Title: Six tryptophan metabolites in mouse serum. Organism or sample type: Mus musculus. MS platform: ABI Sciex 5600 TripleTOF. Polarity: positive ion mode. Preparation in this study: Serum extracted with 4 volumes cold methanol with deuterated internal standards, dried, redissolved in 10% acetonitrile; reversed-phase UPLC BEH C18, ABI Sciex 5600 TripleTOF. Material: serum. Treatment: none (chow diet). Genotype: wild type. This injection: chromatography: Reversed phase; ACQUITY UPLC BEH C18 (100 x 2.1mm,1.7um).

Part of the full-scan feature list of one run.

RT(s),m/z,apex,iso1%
907,719.5644,7.1e3,47
907,339.1813,6.7e3,27
907,852.5448,5.2e3,61
907,902.5337,4.7e3,36
907,378.2072,4.5e3,-
907,754.5320,3.9e3,40
907,337.1814,3.8e3,-
907,812.5355,3.5e3,40
907,778.0693,3.1e3,-
907,727.5617,3.0e3,-
907,765.5167,2.5e3,-
907,776.5131,2.4e3,-
907,410.2546,2.4e3,-
909,781.5521,6.0e5,12
909,828.5453,1.5e4,69
909,878.5342,4.3e3,-
909,787.5990,4.0e3,78
909,772.5434,3.8e3,39
909,717.5845,3.1e3,-
909,856.5703,3.1e3,-
909,879.5488,2.8e3,-
909,721.5742,2.7e3,-
909,844.5282,2.7e3,-
909,547.5039,2.4e3,-
909,789.6593,2.4e3,-
912,594.4459,5.5e3,40
912,740.5553,3.6e3,65
912,618.4253,3.0e3,-
914,536.3681,2.6e4,33
914,870.5256,3.5e3,-
914,409.7525,2.6e3,-
917,826.5252,3.6e3,-
920,277.2152,4.0e3,-
920,792.5478,2.3e3,-
920,417.7387,2.3e3,-
927,524.3681,9.0e5,29
927,546.3504,6.9e4,29
927,482.3219,2.2e4,22
927,531.0111,4.6e3,-
927,311.1617,3.8e3,-
927,592.6575,3.4e3,-
927,289.6483,3.1e3,-
927,680.9243,2.8e3,-
927,291.6461,2.4e3,-
930,478.3268,3.4e3,44
930,852.5390,3.0e3,70
930,646.2689,2.6e3,-
932,790.5538,6.3e3,61
932,418.7382,2.6e3,50
940,429.3181,2.7e3,34
943,806.5639,5.9e4,40
943,550.3835,5.9e3,-
943,336.2769,5.3e3,45
951,524.3680,2.9e6,38
951,546.3505,1.2e5,27
951,482.3213,5.4e4,29
951,552.3289,2.1e4,66
951,814.0084,1.7e4,79
951,522.7043,1.7e4,-
951,551.3284,1.1e4,-
951,531.0092,9.7e3,-
951,815.5088,8.8e3,-
951,532.0257,7.1e3,-
951,543.3411,6.3e3,-
951,506.3578,6.0e3,-
951,593.7226,5.9e3,-
951,311.1619,4.6e3,-
953,592.6569,9.1e3,-
953,290.6485,8.6e3,48
953,281.6616,4.2e3,-
953,289.6481,4.1e3,-
953,544.3415,3.7e3,-
953,312.1597,2.6e3,-
953,563.3217,2.3e3,-
958,704.5727,3.6e3,-
958,636.4138,2.6e3,-
958,445.3640,2.4e3,-
961,806.5642,6.2e4,48
961,780.5489,6.0e4,-
961,689.5546,3.0e4,38
961,336.2769,1.1e4,44
961,802.5306,9.2e3,-
961,705.5843,5.1e3,59
961,826.5296,4.0e3,74
961,711.5360,4.0e3,-
961,496.3361,2.7e3,-
961,739.5040,2.4e3,-
964,303.2311,2.6e4,-
964,830.5629,2.2e4,-
969,550.3832,1.2e5,29
969,572.3649,9.7e3,31
969,508.3365,5.4e3,-
971,429.3707,5.4e3,-
974,355.2830,3.5e3,-
976,280.2344,3.1e4,4
979,279.2312,6.0e4,-
979,828.5447,1.0e4,-
979,335.1501,5.1e3,-
979,738.5013,3.2e3,-
982,466.3268,1.1e4,-
982,852.5469,3.9e3,56
984,437.2848,7.3e3,-
984,283.2623,3.8e3,-
984,532.3518,2.3e3,-
989,510.3890,1.9e4,27
989,468.3421,5.7e3,-
992,650.4346,1.8e4,31
992,672.4169,2.9e3,-
995,355.2829,3.3e4,23
995,377.2648,1.5e4,-
995,263.2361,8.8e3,-
995,337.2725,8.7e3,14
995,538.3832,7.1e3,28
1002,367.1876,6.1e3,23
1005,754.5328,7.3e3,58
1013,343.2620,2.5e3,35
1015,443.3322,5.6e3,30
1015,622.4038,3.5e3,53
1015,487.3565,2.3e3,37
1018,538.3838,8.5e4,33
1018,790.5536,1.2e4,50
1018,399.3067,4.0e3,28
1018,560.3652,3.5e3,-
1018,676.4502,2.4e3,38
1021,338.3406,1.1e5,25
1021,675.6710,4.7e3,47
1021,256.2623,2.2e3,-
1026,329.2466,1.6e5,-
1026,330.2506,1.2e5,4
1026,385.1655,7.6e3,-
1026,311.2360,7.4e3,-
1026,305.2460,2.5e3,-
1026,755.5832,2.3e3,-
1033,255.2310,1.3e4,25
1033,237.2206,1.0e4,-
1033,352.1756,4.4e3,-
1036,701.5546,9.7e4,39
1036,723.5348,2.6e3,54
1039,804.5482,5.4e4,-
1039,647.5074,2.5e3,-
1039,401.3401,2.3e3,-
1041,757.5526,2.4e5,-
1041,580.4298,3.5e4,31
1041,694.4596,2.8e3,-
1046,822.5538,3.5e3,61
1046,576.3267,2.6e3,-
1052,269.2256,5.2e3,30
1052,765.5310,2.4e3,-
1054,805.5516,2.7e4,-
1054,269.2243,3.0e3,-
1054,755.6006,2.7e3,-
1054,827.5329,2.3e3,-
1054,951.5577,2.3e3,70
1057,756.5492,2.8e5,-
1057,305.2465,7.8e4,30
1057,758.5546,2.9e4,17
1057,831.5663,1.2e4,55
1057,287.2355,6.9e3,-
1057,361.1653,6.6e3,18
1057,819.5688,2.4e3,-
1059,778.5319,2.9e4,46
1059,774.5593,5.4e3,59
1059,464.3842,4.3e3,-
1059,445.3651,3.5e3,-
1059,717.5591,3.4e3,-
1062,764.5229,3.1e3,-
1065,846.5423,4.9e3,46
1065,818.5662,4.8e3,-
1065,691.5335,4.5e3,48
1065,848.5593,2.9e3,-
1065,798.5568,2.4e3,-
1065,577.5151,2.3e3,-
1067,552.3986,1.3e4,27
1070,370.3535,6.1e4,-
1072,854.5636,6.1e4,52
1072,833.5788,2.5e3,-
1075,637.3007,3.6e3,-
1075,823.5641,2.3e3,-
1078,606.4449,1.6e4,34
1078,659.2831,3.5e3,44
1080,608.4592,6.0e3,36
1083,369.3504,1.5e5,-
1083,281.2465,7.0e4,23
1083,263.2357,3.5e4,17
1083,337.1655,2.0e4,21
1083,876.5440,7.7e3,45
1083,802.5288,6.9e3,66
1083,371.3563,6.0e3,-
1083,705.5497,5.9e3,51
1083,245.2252,5.3e3,-
1083,805.6124,4.3e3,-
1083,716.5534,3.8e3,-
1083,335.1648,3.7e3,-
1083,614.3933,3.2e3,-
1083,733.5899,2.9e3,72
1083,826.5311,2.9e3,59
1083,800.5155,2.3e3,68
1083,772.5435,2.3e3,65
1085,782.5648,3.1e5,-
1085,787.6002,8.7e3,49
1085,828.5463,6.4e3,-
1085,803.5994,5.2e3,46
1085,812.5391,3.4e3,46
1085,755.5719,2.5e3,-
1085,906.5635,2.2e3,-
1088,331.2619,1.6e4,26
1088,313.2719,3.4e3,-
1088,812.5334,2.3e3,68
1088,865.5255,2.3e3,-
1090,784.5710,3.3e4,-
1090,792.5492,6.2e3,-
1093,729.5852,7.6e3,58
1093,357.2984,2.4e3,-
1096,790.6760,2.5e3,-
1098,785.5748,7.3e3,-
1101,793.5522,3.6e3,-
1101,816.5379,2.7e3,-
1101,732.5394,2.4e3,38
1106,319.2612,2.4e3,-
1109,783.5684,2.3e5,-
1109,552.3998,5.1e4,35
1109,574.3816,3.0e3,-
1122,502.3264,3.1e3,-
1122,829.5489,2.7e3,-
1122,419.7456,2.3e3,69
1124,429.3707,5.9e3,38
1127,357.2983,2.4e4,20
1127,730.5333,1.6e4,49
1127,339.2876,8.4e3,20
1127,379.2797,6.4e3,-
1127,265.2515,3.8e3,-
1129,865.5226,2.2e3,-
1132,768.5486,4.1e3,55
1134,578.4143,7.1e3,38
1134,878.5640,2.7e3,68
1134,904.4696,2.4e3,-
1137,752.5141,2.2e3,61
1140,410.7603,3.2e3,60
1147,703.5695,6.3e3,38
1150,307.2618,4.6e3,17
